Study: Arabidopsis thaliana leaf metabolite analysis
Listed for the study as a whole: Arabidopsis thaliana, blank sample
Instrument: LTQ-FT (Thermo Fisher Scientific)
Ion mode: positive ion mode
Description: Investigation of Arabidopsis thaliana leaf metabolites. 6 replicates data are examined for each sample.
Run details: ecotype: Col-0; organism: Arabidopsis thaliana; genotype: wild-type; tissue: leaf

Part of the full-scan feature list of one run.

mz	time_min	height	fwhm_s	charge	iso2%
540.612	13.10	8.2e3	9	3	-
309.993	13.15	5.1e3	7	-	-
271.188	13.16	9.6e3	15	-	-
378.039	13.21	1.0e4	20	-	-
376.030	13.21	5.7e3	6	-	-
249.206	13.32	1.6e4	20	-	-
810.885	13.32	6.7e3	15	-	-
342.141	13.38	1.1e4	6	-	-
309.004	13.42	8.7e3	26	-	-
610.293	13.42	5.5e3	6	-	-
309.999	13.44	3.7e4	4	-	-
311.995	13.50	2.0e4	40	-	-
540.612	13.50	1.2e4	13	-	-
311.001	13.50	9.4e3	12	-	-
609.264	13.53	8.6e3	47	-	-
249.206	13.58	1.7e4	12	-	-
378.038	13.58	8.0e3	10	-	-
1120.728	13.59	1.1e4	41	-	-
321.040	13.61	2.3e4	16	-	-
349.993	13.61	1.9e4	11	-	-
351.001	13.62	1.1e4	8	-	-
1126.686	13.64	1.7e4	8	-	-
1146.753	13.64	1.5e4	8	-	-
483.066	13.65	3.7e4	13	-	-
282.155	13.67	1.7e4	9	-	-
335.029	13.68	1.7e4	19	-	-
810.385	13.68	6.4e3	7	-	-
1147.755	13.70	2.7e4	4	-	-
249.206	13.72	1.7e4	10	-	-
311.995	13.79	2.1e4	11	-	-
1101.646	13.79	7.6e3	4	-	-
611.286	13.85	7.3e3	14	-	-
376.031	13.85	6.3e3	13	-	-
377.042	13.88	1.7e4	7	-	-
534.088	13.92	1.5e4	6	-	-
810.888	13.92	4.9e3	11	-	-
236.184	13.93	1.5e4	6	-	-
249.206	13.95	1.6e4	20	-	-
311.995	13.96	1.6e4	19	-	-
540.612	13.96	1.1e4	4	-	-
378.039	13.99	8.4e3	9	-	-
376.042	14.06	8.6e3	11	-	-
611.287	14.07	8.9e3	15	-	-
818.913	14.07	6.6e3	10	-	-
249.206	14.10	1.5e4	11	-	-
310.000	14.12	1.2e4	9	-	-
1101.644	14.15	6.2e3	22	-	-
325.140	14.21	1.4e4	6	-	-
438.117	14.21	1.2e4	7	-	-
376.042	14.23	9.3e3	11	-	-
249.207	14.23	5.2e3	6	-	-
236.184	14.24	1.9e4	14	-	-
271.188	14.27	9.6e3	38	-	-
249.206	14.32	1.6e4	5	-	-
1146.752	14.33	9.3e3	9	-	-
540.612	14.35	9.5e3	4	-	-
308.003	14.40	8.4e3	5	-	-
307.996	14.40	6.3e3	7	-	-
378.040	14.43	6.4e3	6	-	-
438.117	14.44	1.4e4	9	-	-
1120.726	14.46	1.2e4	11	-	-
249.206	14.47	1.4e4	5	-	-
380.032	14.49	2.0e4	66	-	-
309.004	14.50	8.8e3	26	-	-
540.612	14.52	1.1e4	18	-	-
249.206	14.55	1.8e4	17	-	-
398.069	14.57	9.4e3	5	-	-
1125.730	14.57	5.2e3	6	-	-
376.041	14.60	1.1e4	11	-	-
308.003	14.60	1.1e4	9	-	-
609.264	14.60	8.2e3	42	-	-
611.287	14.60	7.4e3	8	-	-
378.039	14.61	9.5e3	8	-	-
811.919	14.63	1.9e4	8	-	-
810.386	14.63	9.8e3	19	-	-
271.188	14.64	8.8e3	13	-	-
249.206	14.68	1.5e4	4	-	-
810.886	14.68	7.6e3	6	-	-
818.915	14.68	5.3e3	8	-	-
1101.641	14.69	6.4e3	20	-	-
307.996	14.74	4.9e3	10	-	-
236.184	14.78	2.1e4	28	-	-
249.206	14.78	1.7e4	5	-	-
607.265	14.78	9.5e3	6	-	-
953.421	14.80	9.8e3	8	-	-
249.206	14.84	1.6e4	7	-	-
1102.645	14.84	4.4e3	8	-	-
1147.756	14.86	1.2e4	10	-	-
611.286	14.88	6.9e3	14	-	-
379.038	14.91	1.5e4	8	-	-
249.206	14.95	1.6e4	8	-	-
438.117	14.95	1.2e4	8	-	-
609.264	14.97	7.4e3	37	-	-
309.993	15.00	3.6e3	6	-	-
271.188	15.09	1.1e4	44	-	-
810.887	15.09	5.1e3	15	-	-
821.408	15.12	4.9e3	6	-	-
385.106	15.14	2.1e4	8	-	-
309.999	15.15	4.5e4	6	-	-
311.997	15.15	3.9e3	6	-	-
